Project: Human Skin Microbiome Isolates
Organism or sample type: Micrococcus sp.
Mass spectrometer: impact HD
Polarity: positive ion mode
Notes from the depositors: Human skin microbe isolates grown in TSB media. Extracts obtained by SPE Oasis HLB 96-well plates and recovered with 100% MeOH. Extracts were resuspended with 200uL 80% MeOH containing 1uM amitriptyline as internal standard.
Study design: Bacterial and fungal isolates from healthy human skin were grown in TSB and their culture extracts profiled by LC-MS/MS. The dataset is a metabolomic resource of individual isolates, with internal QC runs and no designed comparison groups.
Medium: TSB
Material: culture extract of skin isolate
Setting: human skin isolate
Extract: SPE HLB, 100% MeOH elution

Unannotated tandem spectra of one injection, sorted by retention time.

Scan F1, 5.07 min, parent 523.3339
410.243 [100.0] 523.332 [81.4] 411.247 [27.1] 392.234 [20.6] 184.052 [19.7] 130.975 [4.7]

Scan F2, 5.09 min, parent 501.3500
102.025 [100.0] 84.012 [43.5] 240.215 [40.6] 283.249 [26.2] 342.251 [15.2] 197.110 [12.6] 132.075 [10.7] 205.178 [10.2] 241.218 [9.1] 243.118 [9.0]
327.282 [6.9] 223.187 [6.4] 324.242 [6.2] 84.996 [5.5] 244.120 [5.0] 86.064 [5.0] 284.253 [4.8] 130.026 [4.8] 370.250 [4.4] 258.227 [4.1]
343.258 [4.1]

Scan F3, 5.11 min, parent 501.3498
102.025 [100.0] 84.012 [35.5] 240.215 [21.9] 243.118 [13.2] 342.255 [11.9] 223.189 [10.2] 197.110 [10.0] 132.076 [9.7] 86.065 [8.4] 103.028 [7.5]
130.023 [7.5] 205.178 [6.8] 370.244 [6.6] 241.217 [6.5] 258.229 [5.9] 343.258 [5.5] 123.089 [5.5] 109.073 [4.2] 475.195 [4.1] 327.281 [4.1]

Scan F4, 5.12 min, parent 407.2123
407.213 [100.0] 363.187 [12.8] 217.103 [10.1] 213.070 [6.1] 327.175 [2.9] 365.188 [2.2]

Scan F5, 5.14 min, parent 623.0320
540.004 [100.0] 623.032 [81.7] 477.986 [40.6] 558.015 [33.2] 475.990 [24.9] 393.963 [24.3] 455.983 [20.3] 413.971 [15.3] 331.945 [13.8] 415.966 [13.7]
351.952 [10.7] 541.006 [9.1] 289.931 [8.7] 457.979 [6.8] 269.923 [5.8] 333.941 [5.6] 353.948 [5.2] 329.948 [4.9] 290.915 [4.9] 287.935 [4.6]
373.956 [4.5] 478.985 [4.3] 291.927 [4.2]

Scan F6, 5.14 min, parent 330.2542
106.021 [100.0] 95.054 [39.3] 81.037 [23.4] 88.007 [17.5] 109.073 [16.6] 60.008 [13.5] 88.043 [11.2] 312.245 [9.8] 85.069 [9.7] 71.052 [9.6]
107.023 [7.7] 149.032 [7.1] 102.025 [6.8] 161.115 [6.5] 151.124 [5.5]

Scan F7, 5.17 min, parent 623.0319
540.004 [100.0] 623.031 [76.1] 477.985 [38.6] 558.015 [32.7] 393.963 [25.4] 475.990 [25.0] 455.983 [21.7] 413.971 [15.8] 415.966 [14.8] 331.944 [12.4]
351.951 [10.2] 541.007 [9.7] 289.932 [8.2] 457.978 [8.0] 269.924 [6.0] 291.927 [5.8] 290.914 [5.3] 287.935 [5.2] 353.946 [5.2] 329.948 [5.0]
395.961 [4.8] 373.957 [4.7] 125.965 [4.6] 333.938 [4.3]

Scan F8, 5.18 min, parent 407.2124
407.212 [100.0] 363.187 [13.2] 217.101 [9.5] 129.072 [7.2] 241.145 [7.1] 175.093 [6.5] 197.113 [6.2] 133.078 [5.7] 213.071 [5.2]

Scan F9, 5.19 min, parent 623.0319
540.004 [100.0] 623.032 [80.1] 477.985 [41.6] 558.015 [34.1] 393.963 [25.5] 475.989 [24.5] 455.983 [22.2] 413.971 [15.7] 415.967 [14.9] 331.944 [12.3]
541.005 [10.6] 351.951 [9.3] 289.931 [8.4] 457.980 [6.2] 269.923 [5.4] 290.914 [5.3] 291.926 [5.1] 395.960 [4.7] 353.947 [4.7] 333.940 [4.6]
329.947 [4.6] 125.964 [4.5] 373.957 [4.4] 287.935 [4.2] 478.982 [4.0]

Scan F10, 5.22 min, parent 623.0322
540.004 [100.0] 623.032 [79.7] 477.986 [40.8] 558.015 [35.6] 475.990 [26.4] 393.963 [25.7] 455.983 [22.1] 413.971 [17.7] 415.967 [15.7] 331.944 [15.5]
541.007 [9.7] 351.951 [9.0] 289.932 [8.1] 269.923 [6.6] 457.979 [6.4] 353.948 [5.3] 329.948 [5.2] 333.940 [5.1] 395.960 [5.1] 290.915 [5.0]
125.964 [4.9] 291.927 [4.9] 287.935 [4.8] 373.956 [4.4] 311.935 [4.2] 309.942 [4.1] 478.986 [4.0]

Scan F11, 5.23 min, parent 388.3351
283.250 [100.0] 132.076 [76.3] 284.255 [25.8] 388.336 [17.0] 114.064 [9.0] 150.089 [7.8] 88.044 [7.2] 133.080 [6.1]

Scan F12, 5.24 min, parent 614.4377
245.170 [100.0] 102.025 [82.0] 370.252 [80.1] 240.217 [64.2] 342.253 [56.5] 86.065 [54.3] 371.253 [28.0] 84.011 [27.0] 246.175 [15.6] 343.259 [14.6]
324.245 [10.9] 132.076 [10.0] 352.236 [9.5] 171.054 [8.1] 215.121 [7.5] 540.001 [6.3] 241.221 [5.8] 437.329 [5.3] 130.023 [5.3] 258.229 [5.3]
103.029 [5.1] 115.058 [5.0] 87.069 [4.9] 531.310 [4.8] 148.989 [4.7] 372.252 [4.7] 199.159 [4.5] 483.336 [4.4]

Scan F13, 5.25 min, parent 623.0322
540.004 [100.0] 623.032 [80.6] 477.986 [40.0] 558.015 [33.1] 393.964 [24.3] 475.990 [24.2] 455.982 [21.3] 413.971 [16.8] 415.966 [13.8] 331.944 [13.5]
541.006 [9.4] 351.952 [9.0] 289.931 [8.8] 457.978 [6.1] 395.961 [5.3] 269.924 [5.2] 353.946 [5.2] 329.948 [4.9] 373.957 [4.9] 333.939 [4.9]
291.926 [4.8] 125.965 [4.8] 290.915 [4.8] 287.935 [4.7]

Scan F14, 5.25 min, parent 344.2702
120.038 [100.0] 102.025 [71.6] 74.026 [40.0] 95.054 [12.8] 81.036 [9.6] 326.259 [9.3] 84.012 [8.0] 109.072 [7.2] 280.254 [5.6] 85.069 [4.9]
105.005 [4.7] 283.250 [4.6]

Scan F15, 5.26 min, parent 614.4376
245.170 [100.0] 370.249 [74.7] 86.064 [62.8] 102.025 [61.0] 240.215 [38.5] 342.255 [23.9] 371.252 [20.7] 84.012 [16.6] 132.076 [16.1] 246.175 [11.6]
144.043 [9.0] 199.160 [7.4] 241.217 [6.9] 223.189 [6.7] 343.261 [6.6] 540.019 [6.5] 258.228 [6.1] 120.051 [6.0] 483.345 [5.8] 283.249 [5.4]
545.240 [5.2] 310.273 [4.9] 225.102 [4.8] 455.981 [4.5] 324.236 [4.3] 135.092 [4.1]

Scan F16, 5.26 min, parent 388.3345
283.250 [100.0] 132.076 [67.0] 284.255 [22.7] 114.062 [13.9] 388.334 [9.6] 88.044 [7.4] 133.080 [6.4]

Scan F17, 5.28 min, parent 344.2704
120.038 [100.0] 102.025 [64.6] 74.026 [44.9] 95.055 [11.0] 84.011 [6.9] 326.259 [4.9] 103.028 [4.8] 109.072 [4.7] 121.042 [4.7] 81.037 [4.5]
85.069 [4.4] 280.247 [4.2]

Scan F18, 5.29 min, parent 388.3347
283.250 [100.0] 132.075 [78.3] 284.254 [29.6] 225.025 [15.0] 388.334 [14.9] 223.046 [9.2] 114.063 [8.7] 150.087 [7.3] 88.043 [6.4] 133.079 [5.2]
299.047 [4.5]

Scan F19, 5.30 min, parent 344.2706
120.038 [100.0] 102.025 [60.4] 74.026 [49.4] 95.055 [12.0] 109.073 [10.7] 85.070 [9.7] 280.250 [7.3] 103.027 [5.9] 70.031 [5.6] 281.255 [5.6]
81.038 [5.2] 71.052 [4.4] 243.002 [4.2]

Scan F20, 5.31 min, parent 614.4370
245.170 [100.0] 86.064 [66.7] 102.025 [64.9] 370.252 [52.6] 240.217 [45.4] 342.254 [34.9] 84.012 [20.2] 132.076 [17.5] 246.172 [15.4] 371.254 [14.3]
199.162 [8.3] 343.258 [8.2] 258.228 [6.1] 103.027 [6.0] 241.217 [5.9] 223.191 [4.5] 324.241 [4.3]

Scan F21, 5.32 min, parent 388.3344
283.250 [100.0] 225.026 [89.3] 132.076 [51.8] 207.014 [35.7] 223.046 [28.5] 299.048 [26.6] 284.252 [17.6] 114.064 [14.3] 224.048 [13.2] 281.038 [12.6]
226.029 [10.1] 227.008 [9.1] 388.334 [8.8] 167.032 [8.3] 150.999 [7.4] 88.045 [6.8] 344.205 [6.5] 283.015 [6.4] 133.079 [4.9] 70.030 [4.5]
223.024 [4.5] 284.998 [4.3]

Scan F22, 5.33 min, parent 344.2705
120.038 [100.0] 102.025 [71.6] 74.026 [39.4] 95.054 [8.8] 326.264 [8.2] 84.011 [7.4] 280.255 [6.1] 170.991 [5.6] 85.068 [5.1] 109.072 [4.9]
67.017 [4.5] 103.027 [4.5] 137.105 [4.3]

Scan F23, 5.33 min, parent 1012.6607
441.288 [100.0] 554.377 [69.8] 328.201 [64.3] 685.451 [55.9] 653.446 [32.4] 227.159 [25.3] 442.290 [23.7] 686.453 [22.2] 555.380 [21.0] 654.452 [14.4]
459.275 [10.7] 572.365 [9.8] 326.233 [8.7] 229.102 [8.1] 329.202 [8.0] 199.161 [7.0] 86.064 [6.2] 360.206 [6.0] 342.193 [5.9] 423.277 [5.6]
687.453 [5.5] 245.171 [4.7] 300.204 [4.5] 556.386 [4.4] 536.361 [4.3] 667.436 [4.3] 201.105 [4.1] 526.369 [4.0]

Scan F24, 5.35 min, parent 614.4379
245.170 [100.0] 102.025 [59.4] 370.249 [37.1] 342.255 [29.1] 240.213 [26.7] 86.063 [26.4] 246.173 [22.3] 199.160 [16.9] 371.256 [14.8] 132.075 [13.6]
84.012 [13.0] 143.094 [9.2] 540.009 [8.8] 215.124 [7.3] 241.221 [6.9] 156.055 [6.1] 120.054 [6.0] 296.081 [5.6] 129.080 [5.5] 130.974 [5.5]
334.226 [5.5] 343.256 [5.5]

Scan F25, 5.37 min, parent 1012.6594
441.288 [100.0] 685.450 [65.2] 554.377 [64.7] 328.201 [64.2] 653.449 [32.1] 227.159 [26.3] 686.453 [24.0] 442.292 [22.3] 555.380 [18.7] 459.276 [11.3]
326.233 [10.4] 199.163 [9.8] 329.208 [9.6] 654.457 [9.3] 572.364 [8.3] 360.206 [7.2] 300.205 [7.0] 245.171 [6.9] 229.100 [6.4] 443.297 [6.4]
86.065 [5.7] 667.443 [5.6] 881.558 [5.6] 556.378 [5.6] 413.270 [5.5] 342.199 [5.5] 768.471 [4.9] 423.276 [4.4] 536.367 [4.0]

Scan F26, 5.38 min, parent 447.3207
145.077 [100.0] 133.075 [70.0] 159.094 [57.1] 119.058 [56.6] 171.095 [54.6] 447.319 [52.6] 197.113 [50.3] 185.112 [49.8] 105.041 [45.9] 147.093 [43.3]
173.111 [40.2] 183.096 [36.7] 93.039 [36.0] 199.129 [35.2] 131.059 [34.3] 157.078 [34.1] 143.061 [33.4] 161.109 [30.2] 95.055 [29.6] 225.147 [29.4]
107.056 [29.4] 121.074 [29.3] 187.129 [28.4] 135.091 [25.9] 211.130 [25.2] 169.080 [24.7] 155.063 [24.2] 237.148 [23.1] 213.146 [22.1] 239.164 [21.8]
223.130 [20.7] 195.098 [20.1] 109.072 [19.8] 279.199 [17.0] 91.023 [16.9] 117.043 [16.3]

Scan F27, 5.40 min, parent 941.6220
483.340 [100.0] 370.250 [96.7] 596.426 [55.6] 572.363 [43.1] 227.159 [34.4] 484.344 [33.8] 441.266 [26.7] 695.495 [23.8] 371.253 [20.3] 597.431 [17.1]
326.232 [14.4] 573.368 [13.3] 199.161 [12.1] 696.498 [11.1] 86.065 [10.4] 346.189 [9.1] 213.144 [8.3] 459.279 [7.7] 328.177 [7.5] 247.114 [7.4]
442.268 [7.1] 342.255 [6.3] 485.345 [5.9] 598.430 [5.9] 185.143 [5.8] 327.236 [4.0]

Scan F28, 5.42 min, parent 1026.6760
455.306 [100.0] 568.394 [78.1] 685.450 [72.9] 342.218 [63.0] 441.266 [47.4] 667.463 [43.9] 569.396 [26.8] 686.454 [26.1] 456.310 [25.8] 227.159 [23.5]
668.466 [19.3] 328.177 [15.5] 572.363 [12.1] 459.277 [11.8] 442.267 [11.2] 343.221 [10.9] 326.233 [9.3] 554.353 [8.9] 199.162 [7.8] 360.203 [6.3]
245.171 [6.2] 687.455 [6.2] 570.399 [6.2] 86.064 [6.0] 550.382 [5.6] 437.295 [5.5] 314.222 [5.4] 895.581 [5.3] 229.102 [5.1] 457.311 [4.2]

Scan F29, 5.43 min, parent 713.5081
370.251 [100.0] 227.158 [45.0] 199.161 [40.6] 371.255 [30.3] 86.065 [28.3] 483.337 [27.3] 342.254 [26.4] 231.155 [22.0] 240.216 [20.6] 344.247 [14.1]
102.026 [13.9] 228.161 [9.7] 532.806 [9.1] 231.062 [8.7] 533.306 [7.8] 201.104 [7.3] 484.341 [7.3] 129.076 [6.1] 476.268 [6.1] 302.102 [5.7]
417.139 [5.6] 343.257 [5.5] 596.431 [4.6] 232.159 [4.5] 229.101 [4.2] 352.243 [4.1]

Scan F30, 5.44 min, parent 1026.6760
455.307 [100.0] 342.218 [67.6] 568.394 [67.3] 685.450 [61.7] 441.266 [45.1] 667.463 [37.1] 686.453 [24.5] 227.159 [24.5] 456.311 [22.4] 569.397 [22.3]
328.177 [15.6] 668.466 [13.5] 343.222 [12.7] 442.269 [11.4] 459.275 [11.2] 572.364 [10.4] 326.233 [8.2] 554.355 [8.2] 86.064 [7.2] 360.204 [7.2]
199.162 [7.2] 245.170 [6.4] 229.102 [6.3] 687.458 [5.5] 314.222 [5.4] 201.104 [5.1] 437.294 [5.0] 570.399 [4.9] 550.382 [4.8] 895.579 [4.8]
457.312 [4.4]

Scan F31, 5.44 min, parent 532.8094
532.809 [100.0] 476.264 [86.4] 374.721 [67.4] 410.714 [55.2] 476.767 [48.2] 411.216 [31.4] 375.223 [29.1] 86.065 [25.7] 362.194 [24.9] 477.266 [17.4]
365.717 [17.1] 467.259 [16.6] 362.693 [16.5] 419.722 [10.3] 523.801 [10.2] 411.720 [9.0] 420.222 [8.5] 102.026 [8.3] 401.707 [7.8] 352.711 [7.2]
524.308 [7.2] 375.724 [6.8] 348.202 [6.7] 391.177 [6.6] 391.679 [6.4] 366.221 [6.0] 468.263 [5.9] 467.766 [5.9] 361.710 [5.8] 399.222 [5.8]
366.724 [5.8] 306.150 [5.2] 453.262 [4.9] 492.251 [4.9] 339.203 [4.6] 510.253 [4.5]

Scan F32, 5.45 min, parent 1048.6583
1048.657 [100.0] 707.430 [4.8] 685.449 [3.6] 804.472 [3.4] 455.305 [3.4] 441.268 [2.1] 568.393 [2.0] 686.456 [1.9] 342.218 [1.9] 456.314 [1.8]
935.574 [1.8] 569.396 [1.7] 805.478 [1.6] 708.437 [1.5] 667.459 [1.3] 1046.635 [1.3] 668.463 [1.3] 532.809 [1.1] 227.161 [1.1] 328.175 [1.0]
687.457 [0.9] 936.569 [0.8] 894.452 [0.8] 343.225 [0.7] 459.277 [0.7] 442.264 [0.7] 86.064 [0.6] 361.205 [0.6] 533.310 [0.6] 937.579 [0.6]
573.368 [0.5]

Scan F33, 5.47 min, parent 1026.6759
455.307 [100.0] 568.394 [76.6] 342.218 [68.8] 685.451 [63.3] 441.265 [51.2] 667.463 [40.1] 227.158 [27.3] 686.456 [25.0] 569.398 [23.3] 456.311 [23.1]
328.176 [16.8] 668.466 [14.6] 343.221 [12.2] 459.277 [11.3] 442.268 [11.1] 572.363 [11.1] 554.353 [9.3] 326.234 [8.6] 229.102 [8.1] 199.161 [7.7]
86.064 [7.3] 245.172 [7.1] 360.204 [6.6] 687.456 [6.6] 314.221 [6.2] 550.381 [5.3] 437.296 [5.2] 895.581 [4.8] 457.314 [4.7] 201.103 [4.7]
570.398 [4.3] 329.178 [4.0] 526.358 [4.0]

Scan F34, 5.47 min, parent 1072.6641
483.340 [100.0] 703.407 [90.8] 441.264 [72.5] 596.427 [72.4] 370.250 [67.4] 695.495 [40.3] 704.410 [36.3] 227.159 [31.5] 328.176 [26.9] 597.431 [25.7]
484.340 [25.6] 554.354 [19.4] 442.268 [16.2] 696.505 [14.8] 705.410 [14.4] 326.233 [11.9] 371.252 [11.2] 199.162 [11.1] 86.064 [9.6] 1070.645 [9.5]
497.319 [8.2] 590.320 [7.6] 526.358 [7.4] 477.236 [7.0] 229.104 [6.9] 578.418 [6.9] 923.610 [6.4] 924.616 [6.3] 465.328 [6.1] 611.416 [6.0]
685.448 [5.8] 378.159 [5.8] 263.128 [5.3] 485.348 [5.1] 706.416 [4.8] 342.253 [4.7]

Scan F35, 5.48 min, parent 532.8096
476.263 [100.0] 532.808 [98.6] 374.722 [63.4] 476.766 [47.3] 410.717 [44.4] 411.217 [33.9] 362.194 [32.3] 375.223 [30.4] 467.764 [25.2] 311.282 [20.6]
366.219 [19.4] 467.261 [18.9] 86.065 [17.1] 477.265 [16.8] 362.695 [14.7] 420.220 [14.0] 419.726 [12.7] 401.709 [12.6] 523.800 [12.2] 365.717 [11.5]
263.124 [10.6] 411.720 [9.6] 391.181 [7.2] 448.229 [6.8] 363.195 [6.8] 375.723 [6.7] 418.210 [6.4] 102.061 [6.0] 383.155 [5.8] 438.715 [5.8]
420.722 [5.7] 290.136 [5.6] 362.160 [5.6] 530.343 [5.4] 382.177 [5.3] 86.028 [5.2]

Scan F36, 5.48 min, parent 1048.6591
1048.658 [100.0] 707.435 [4.6] 804.479 [4.2] 685.453 [2.8] 569.399 [2.0] 708.441 [2.0] 342.216 [1.9] 935.572 [1.9] 455.305 [1.8] 667.458 [1.8]
456.309 [1.5] 441.263 [1.1] 568.391 [1.1] 686.461 [1.0] 1046.644 [0.9] 805.492 [0.9] 668.461 [0.9] 936.563 [0.9] 570.397 [0.7] 806.486 [0.7]
594.341 [0.6] 894.468 [0.6] 227.162 [0.6] 532.805 [0.6] 215.086 [0.6] 572.365 [0.6] 442.262 [0.6] 533.308 [0.5] 459.280 [0.5] 709.430 [0.5]

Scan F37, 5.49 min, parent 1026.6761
455.307 [100.0] 342.218 [72.3] 568.395 [70.5] 685.451 [60.5] 441.265 [49.5] 667.463 [34.1] 686.454 [26.4] 227.159 [26.3] 456.309 [24.8] 569.398 [21.4]
343.222 [15.9] 328.177 [15.8] 668.466 [12.8] 442.269 [11.1] 572.363 [10.8] 459.277 [10.7] 554.354 [9.7] 86.064 [8.8] 326.234 [8.7] 245.171 [8.5]
199.162 [8.3] 360.204 [6.8] 687.457 [6.5] 229.102 [6.0] 437.295 [5.7] 570.400 [5.3] 314.223 [5.2] 201.105 [4.7] 895.582 [4.6] 550.383 [4.5]
457.312 [4.5] 555.356 [4.1]

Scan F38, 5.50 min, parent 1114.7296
469.323 [100.0] 582.410 [79.2] 759.489 [70.1] 441.265 [63.2] 356.234 [62.0] 681.480 [46.0] 470.326 [26.3] 760.494 [26.1] 583.412 [23.1] 227.158 [19.6]
328.176 [15.5] 682.482 [15.4] 442.269 [14.7] 357.239 [13.9] 533.318 [12.3] 741.478 [11.0] 1096.717 [9.5] 761.496 [9.3] 554.356 [9.2] 646.401 [8.6]
515.305 [8.6] 326.231 [8.4] 434.242 [8.3] 206.120 [8.2] 416.235 [7.7] 451.315 [7.3] 86.064 [7.0] 909.594 [6.5] 199.161 [6.3] 328.238 [5.7]
229.101 [5.3] 564.399 [5.2] 584.418 [5.1] 534.320 [4.9] 319.213 [4.7] 1097.723 [4.5]

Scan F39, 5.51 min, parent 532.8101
311.284 [100.0] 532.808 [28.4] 312.287 [18.8] 476.262 [18.1] 374.723 [17.7] 410.714 [17.1] 476.766 [17.0] 263.124 [12.1] 362.191 [8.2] 102.060 [7.6]
86.065 [7.4] 408.336 [6.8] 477.262 [6.8] 375.226 [6.0] 530.348 [5.9] 313.292 [5.5] 409.346 [5.3] 227.156 [5.2] 467.263 [5.1] 391.680 [4.9]
419.718 [4.8] 420.221 [4.8] 366.219 [4.7] 365.715 [4.6] 411.216 [4.3] 370.247 [4.2] 375.198 [4.1] 260.118 [4.0]

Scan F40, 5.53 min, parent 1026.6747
455.307 [100.0] 568.393 [70.1] 342.219 [57.8] 685.451 [56.7] 441.266 [48.0] 667.464 [34.2] 686.457 [29.0] 227.159 [26.7] 569.399 [21.5] 456.312 [17.8]
328.178 [15.5] 668.468 [13.6] 442.268 [12.5] 86.065 [12.1] 326.231 [11.9] 343.220 [11.7] 572.363 [11.1] 671.435 [10.6] 459.278 [10.0] 554.360 [8.8]
245.174 [8.0] 360.203 [7.8] 356.236 [7.4] 437.295 [7.3] 199.162 [6.8] 469.320 [6.6] 314.224 [6.0] 457.310 [5.7] 573.366 [5.6] 582.413 [5.1]
329.184 [4.8] 311.288 [4.7] 229.103 [4.7] 672.436 [4.7] 201.103 [4.6] 395.256 [4.6]
